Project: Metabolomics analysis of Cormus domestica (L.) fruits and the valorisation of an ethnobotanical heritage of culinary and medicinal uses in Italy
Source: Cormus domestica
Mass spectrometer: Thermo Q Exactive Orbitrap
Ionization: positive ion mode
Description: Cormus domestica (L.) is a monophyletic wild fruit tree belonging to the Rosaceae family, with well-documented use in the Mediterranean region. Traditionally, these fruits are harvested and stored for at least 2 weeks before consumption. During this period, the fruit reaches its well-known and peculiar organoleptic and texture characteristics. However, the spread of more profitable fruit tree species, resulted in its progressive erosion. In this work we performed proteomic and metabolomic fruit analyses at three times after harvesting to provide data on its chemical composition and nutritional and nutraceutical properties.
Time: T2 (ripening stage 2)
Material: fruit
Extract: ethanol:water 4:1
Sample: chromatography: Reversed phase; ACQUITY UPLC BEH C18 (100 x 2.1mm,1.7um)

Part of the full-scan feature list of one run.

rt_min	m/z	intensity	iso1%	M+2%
0.72	127.039	1.7e8	-	-
0.72	145.049	1.2e8	-	-
0.78	231.084	1.2e8	9	1
0.79	113.060	1.5e7	-	-
0.80	145.049	9.9e7	-	-
0.81	85.028	1.1e8	-	-
0.83	145.049	1.0e8	-	-
0.83	129.054	4.1e7	-	-
0.84	85.028	8.5e7	-	-
0.85	182.081	1.4e7	-	-
0.86	127.039	1.2e8	-	-
0.88	85.028	8.3e7	-	-
0.90	127.039	1.2e8	-	-
0.90	129.054	3.6e7	-	-
0.90	145.049	8.3e7	-	-
0.92	268.104	1.2e7	11	-
0.93	113.059	2.2e7	7	-
0.93	171.026	4.1e7	5	-
0.93	171.062	2.3e7	7	-
0.94	132.102	5.8e7	-	-
0.95	85.028	6.6e7	-	-
0.97	127.039	1.0e8	-	-
0.97	145.049	7.1e7	-	-
0.98	132.102	5.6e7	-	-
0.98	73.065	5.6e7	-	-
1.00	127.039	9.8e7	-	-
1.00	145.049	7.0e7	-	-
1.02	132.102	6.6e7	-	-
1.03	129.054	3.5e7	-	-
1.03	229.068	4.7e7	8	-
1.03	189.076	4.4e7	9	3
1.03	155.083	2.0e7	-	-
1.05	132.102	1.2e8	7	-
1.05	73.065	6.8e7	6	-
1.05	113.057	2.9e7	-	-
1.06	129.054	4.4e7	-	-
1.06	86.096	1.5e7	6	-
1.06	73.065	7.5e7	-	-
1.06	85.028	6.2e7	-	-
1.08	85.028	5.5e7	-	-
1.08	113.059	1.9e7	-	-
1.10	127.039	8.7e7	-	-
1.10	145.049	6.2e7	-	-
1.12	132.102	7.5e7	-	-
1.13	315.105	2.8e7	14	2
1.13	131.070	2.2e7	7	-
1.14	132.102	7.6e7	-	-
1.16	127.039	9.1e7	-	-
1.16	115.039	1.3e7	-	-
1.17	145.049	6.4e7	-	-
1.17	85.028	6.0e7	-	-
1.17	129.054	4.6e7	-	-
1.19	127.039	8.5e7	-	-
1.19	115.039	1.1e7	-	-
1.20	169.047	2.5e7	-	-
1.23	85.028	5.4e7	-	-
1.28	115.039	1.4e7	-	-
1.30	275.110	3.1e7	11	2
1.32	131.034	2.6e7	-	-
1.34	85.028	4.2e7	-	-
1.35	131.034	3.0e7	6	1
1.35	115.039	1.3e7	-	-
1.37	127.039	7.5e7	-	-
1.37	85.028	5.1e7	-	-
1.38	85.028	4.8e7	-	-
1.41	127.039	7.4e7	-	-
1.41	145.049	4.9e7	-	-
1.42	273.058	4.5e7	-	-
1.42	268.103	1.1e7	11	-
1.43	215.055	1.3e7	9	-
1.48	145.049	4.6e7	-	-
1.52	127.039	6.6e7	-	-
1.54	122.096	5.2e7	-	-
1.56	127.039	6.7e7	-	-
1.56	85.028	4.6e7	-	-
1.57	231.084	1.2e7	8	-
1.58	145.049	4.5e7	-	-
1.63	85.028	4.1e7	-	-
1.71	85.028	3.6e7	-	-
1.72	145.049	4.0e7	-	-
1.73	127.039	5.9e7	-	-
1.84	127.039	5.7e7	-	-
1.92	127.039	5.6e7	-	-
1.92	145.049	3.9e7	-	-
1.92	85.028	3.5e7	-	-
1.93	166.086	4.0e7	10	-
1.93	120.081	1.4e7	9	-
1.96	127.039	5.4e7	-	-
1.96	145.049	3.8e7	-	-
2.04	85.028	3.2e7	-	-
2.06	127.039	5.4e7	-	-
2.06	145.049	3.8e7	-	-
2.06	85.028	3.6e7	-	-
2.13	85.028	3.1e7	-	-
2.18	127.039	5.0e7	-	-
2.21	127.039	5.0e7	-	-
2.21	145.049	3.5e7	-	-
2.23	85.028	3.1e7	-	-
2.24	145.049	3.4e7	-	-
2.24	85.028	3.1e7	-	-
2.28	85.028	2.9e7	-	-
2.29	127.039	4.7e7	-	-
2.29	85.028	3.0e7	-	-
2.32	85.028	2.8e7	-	-
2.36	145.049	3.3e7	-	-
2.39	85.028	2.8e7	-	-
2.41	127.039	4.6e7	-	-
2.45	145.049	3.5e7	-	-
2.48	127.039	4.6e7	-	-
2.48	145.049	3.3e7	-	-
2.49	185.042	6.0e7	-	-
2.53	127.039	4.6e7	-	-
2.53	145.049	3.3e7	-	-
2.63	145.049	2.9e7	-	-
2.66	220.118	1.6e7	9	-
2.71	145.049	2.9e7	-	-
2.77	163.039	4.1e7	-	-
2.82	163.039	3.2e8	-	-
2.83	353.087	1.6e7	19	18
2.92	163.039	4.8e8	10	1
2.93	377.084	6.0e7	18	3
2.93	355.102	4.2e8	18	3
2.93	195.065	5.3e7	11	1
2.93	181.049	2.6e7	10	-
2.93	731.179	1.7e7	38	10
2.93	135.044	1.6e7	8	-
2.93	400.160	1.3e7	20	3
3.10	85.028	2.0e7	-	-
3.11	181.083	1.3e7	9	-
3.17	209.078	1.8e7	9	-
3.17	169.086	1.7e7	10	-
3.20	205.097	4.7e7	12	-
3.20	188.071	2.5e7	12	-
3.24	145.049	2.4e7	-	-
3.25	127.039	3.4e7	-	-
3.32	197.078	1.3e7	9	-
3.34	127.112	2.0e7	9	-
3.37	145.122	3.5e7	9	-
3.37	185.115	8.1e7	8	-
3.37	109.101	3.0e7	9	-
3.37	163.133	2.2e7	9	-
3.41	114.091	1.9e7	7	-
3.49	147.044	3.4e7	-	-
3.51	339.108	2.7e7	17	2
3.52	147.044	4.4e7	9	-
3.52	361.089	1.7e7	17	3
3.62	209.078	2.4e7	10	-
3.62	337.126	2.0e7	16	2
3.62	169.086	1.8e7	10	-
3.65	195.063	2.0e7	9	-
3.68	421.168	1.8e7	19	3
3.74	130.159	4.4e7	8	-
3.76	163.039	1.9e7	-	-
3.78	163.039	2.2e7	9	-
3.78	355.103	3.4e7	17	3
3.78	377.084	1.9e7	17	3
3.83	167.070	5.0e7	10	1
3.83	351.105	2.2e7	16	2
3.87	197.078	3.3e7	8	-
3.89	177.055	1.5e7	11	-
3.93	267.120	1.4e7	13	-
3.93	116.986	1.1e7	-	-
3.94	163.039	3.1e7	-	-
3.94	138.091	2.5e7	9	-
3.95	163.039	7.6e7	-	-
3.96	377.084	3.2e7	17	3
3.96	195.065	1.2e7	10	-
3.97	355.103	5.9e7	17	3
3.97	367.136	1.5e7	19	3
3.99	349.089	1.5e7	17	3
3.99	344.134	1.4e7	16	3
4.00	185.081	1.7e7	10	-
4.02	480.148	4.2e7	23	4
4.02	475.192	2.3e7	22	5
4.04	455.152	2.8e7	22	4
4.04	145.049	2.0e7	-	-
4.04	450.197	1.3e7	23	4
4.06	116.986	1.1e7	-	-
4.07	231.113	1.5e8	14	1
4.07	158.096	1.1e7	7	-
4.08	199.094	4.2e7	9	1
4.08	116.986	1.1e7	-	-
4.14	169.086	1.9e7	10	-
4.18	191.068	2.0e7	11	-
4.19	267.120	1.4e7	13	-
4.20	389.178	2.0e7	18	3
4.21	193.084	3.2e7	9	-
4.21	111.080	1.8e7	8	-
4.21	195.065	1.6e7	11	-
4.21	163.039	6.7e7	10	-
4.21	291.047	1.9e7	13	2
4.26	116.986	1.3e7	-	-
4.26	227.125	5.2e7	11	1
4.26	187.133	1.3e7	11	-
4.29	116.986	1.3e7	-	-
4.30	365.121	1.5e7	18	3
4.32	289.071	1.9e7	16	2
4.33	193.084	2.3e7	9	-
4.33	389.178	1.3e7	19	3
4.34	199.094	1.4e7	8	-
4.37	227.125	2.1e7	11	-
4.39	257.138	1.6e7	13	-
4.39	441.173	4.7e7	20	4
4.42	267.120	1.8e7	13	-
4.42	185.115	1.7e7	7	6
4.44	231.113	4.7e7	14	1
4.44	116.986	1.4e7	-	-
4.44	389.178	1.3e7	18	3
4.47	425.142	4.3e7	19	3
4.47	420.186	2.2e7	19	4
4.53	389.178	1.6e7	18	3
4.55	116.986	1.4e7	-	-
4.56	271.115	1.5e7	11	-
4.58	211.130	1.1e7	10	-
4.58	283.115	1.2e7	14	-
4.60	187.133	1.7e7	11	-
4.61	116.986	1.4e7	-	-
4.63	116.986	1.4e7	-	-
4.65	207.138	4.0e7	14	1
4.65	409.183	2.4e7	21	2
4.66	227.125	5.5e7	10	1
4.68	271.115	1.5e7	11	-
4.72	116.986	1.5e7	-	-
4.74	471.184	1.5e7	21	4
4.77	375.199	3.8e7	17	2
4.77	353.217	1.8e7	18	3
4.77	183.099	1.1e7	9	-
4.83	169.086	1.3e7	10	-
4.89	251.125	1.2e7	13	-
4.94	116.986	1.7e7	-	-
4.96	215.175	3.5e7	11	1
4.96	237.157	2.9e7	11	1
4.98	116.986	1.6e7	-	-
4.99	271.115	1.5e7	13	-
5.01	405.173	1.8e7	18	4
5.02	291.097	1.3e7	14	-
5.05	116.986	1.6e7	-	-
5.05	371.168	6.5e7	17	2
5.06	187.133	1.9e7	11	-
5.06	236.113	1.8e7	-	-
5.09	116.986	1.6e7	-	-
5.10	159.065	3.0e7	7	1
5.10	439.157	2.3e7	21	4
5.10	241.068	5.2e7	10	1
5.14	116.986	1.7e7	-	-
5.17	271.115	1.4e7	12	-
5.19	116.986	1.6e7	-	-
5.22	369.152	3.2e7	18	2
5.22	167.107	1.3e7	11	-
5.26	329.157	3.8e7	15	2
5.26	109.101	1.6e7	9	-
5.28	116.986	1.7e7	-	-
5.33	131.034	1.2e7	6	-
5.33	435.090	2.2e7	19	4
5.33	163.039	1.1e7	11	-
5.36	475.326	9.0e7	26	4
5.36	453.344	4.2e7	26	4
5.39	116.986	1.9e7	-	-
5.43	116.986	1.8e7	-	-
5.43	399.199	1.6e7	19	3
5.48	371.167	1.2e7	19	2
5.49	487.085	5.0e7	23	5
5.50	465.103	8.9e7	24	5
5.52	237.110	1.2e7	11	-
5.56	611.161	1.0e8	30	8
5.56	633.142	3.3e7	31	8
5.56	303.050	2.1e7	16	2
5.57	371.168	2.1e7	17	2
5.58	355.173	3.7e7	16	2
5.58	135.117	1.1e7	12	-
5.61	116.986	1.9e7	-	-
5.64	209.115	4.9e7	10	-
5.65	167.104	5.1e7	-	-
5.65	169.122	1.7e7	11	-
5.65	395.167	1.6e7	19	3
5.67	167.104	7.6e7	9	-
5.67	109.101	7.0e7	9	-
5.67	449.199	6.4e7	20	4
5.67	444.244	3.5e7	19	4
5.67	127.112	1.7e7	9	-
5.67	329.157	1.3e7	15	-
5.69	471.243	2.4e7	23	5
5.70	493.226	5.8e7	22	5
5.72	415.194	1.6e7	19	3
5.74	116.986	1.9e7	-	-
5.75	209.115	1.2e7	12	-
5.76	350.241	1.6e7	19	2
5.78	195.099	1.9e7	9	-
5.78	349.265	1.3e7	42	-
5.78	239.125	1.3e7	12	-
5.80	241.105	3.0e7	11	-
5.80	219.123	1.5e7	10	-
5.81	517.225	1.1e7	26	5
5.86	185.115	3.0e7	7	-
5.90	566.428	6.9e7	33	6
5.90	283.717	5.1e7	31	-
5.90	588.410	1.4e8	33	6
5.90	116.986	2.0e7	-	-
5.94	116.986	2.0e7	-	-
5.95	123.117	1.1e7	10	-
5.97	331.173	2.6e7	15	2
6.01	171.149	1.2e7	10	-
6.03	501.100	2.8e7	24	5
6.03	479.118	2.3e7	25	6
6.06	416.798	1.2e7	46	-
6.07	405.807	1.4e7	45	-
6.09	331.173	1.6e8	15	2
6.09	111.117	2.4e7	9	-
6.09	129.127	2.2e7	8	-
6.09	211.130	1.6e7	10	-
6.09	145.122	1.6e7	9	-
6.10	123.080	3.2e7	9	-
6.10	109.101	1.3e7	9	-
6.10	487.215	1.3e7	24	-
6.10	237.110	2.5e7	12	-
6.10	625.176	2.4e7	30	8
6.10	647.158	1.3e7	32	9
6.10	215.128	1.3e7	12	-
6.12	414.233	1.3e7	18	4
6.13	419.189	3.7e7	18	3
6.15	116.986	2.1e7	-	-
6.23	116.986	2.3e7	-	-
6.27	355.173	5.3e7	17	3
6.28	153.127	3.0e7	11	-
6.29	462.348	1.1e7	54	-
6.29	116.986	2.2e7	-	-
6.32	340.259	7.4e8	41	-
6.32	701.494	1.7e8	40	10
6.32	679.512	1.4e8	42	9
6.32	351.251	1.1e8	37	-
6.33	359.233	2.4e7	45	-
6.33	362.241	2.6e7	39	-
6.37	127.039	1.6e7	-	-
6.43	116.986	2.4e7	-	-
6.48	399.199	1.1e7	19	-
6.49	116.986	2.2e7	-	-
6.53	116.986	2.4e7	-	-
6.59	169.120	3.9e8	9	-
6.59	231.090	1.6e7	10	-
6.59	255.057	1.3e7	7	56
6.59	111.117	1.4e8	9	-
6.59	129.127	8.1e7	9	-
6.59	377.221	1.5e7	20	-
6.62	396.802	8.6e8	46	-
6.62	407.793	1.3e8	47	-
6.62	814.578	1.2e8	48	13
6.62	792.595	8.2e7	47	13
6.62	415.775	2.9e7	49	-
6.62	418.783	3.3e7	49	-
6.67	116.986	2.4e7	-	-
6.67	301.162	1.1e7	13	-
6.71	116.986	2.5e7	-	-
6.74	127.039	1.5e7	-	-
6.74	145.049	1.3e7	-	-
6.85	453.344	3.6e8	56	-
6.85	464.335	8.2e7	52	-
6.85	927.661	6.0e7	57	17
6.85	475.325	3.2e7	54	-
6.85	905.679	1.7e7	55	17
6.85	472.317	1.7e7	52	-
6.88	145.049	1.2e7	-	-
6.90	116.986	2.6e7	-	-
6.91	193.120	1.1e7	10	-
7.03	531.867	2.9e7	60	-
7.04	509.886	4.4e7	60	-
7.04	520.876	1.8e7	61	-
7.04	318.279	1.7e7	23	2
7.05	205.143	6.5e7	10	1
7.05	222.170	1.7e7	9	-
7.06	227.125	2.5e8	11	1
7.06	87.044	2.6e7	5	-
7.10	283.188	1.6e7	16	-
7.11	116.986	2.8e7	-	-
7.16	116.986	2.9e7	-	-
7.22	116.986	2.8e7	-	-
7.24	225.110	1.1e7	11	-
7.26	116.986	2.9e7	-	-
7.27	401.214	1.2e7	19	3
7.35	116.986	3.0e7	-	-
7.40	116.986	2.9e7	-	-
7.44	116.986	3.0e7	-	-
7.46	213.146	4.2e7	10	-
7.52	116.986	3.1e7	-	-
7.58	245.078	3.8e7	13	1
7.58	177.054	1.8e7	10	-
7.58	149.023	1.6e7	9	-
7.58	223.096	1.2e7	12	-
7.61	318.279	1.2e7	23	-
7.71	237.146	1.4e7	13	-
7.73	158.154	3.7e7	10	-
7.73	180.136	1.4e7	10	-
7.74	116.986	3.3e7	-	-
7.83	116.986	3.3e7	-	-
7.88	116.986	3.5e7	-	-
7.89	318.279	1.6e7	22	3
7.97	116.986	3.3e7	-	-
7.99	320.295	1.3e7	22	3
8.04	116.986	3.5e7	-	-
8.06	172.169	1.2e7	11	-
8.10	116.986	3.5e7	-	-
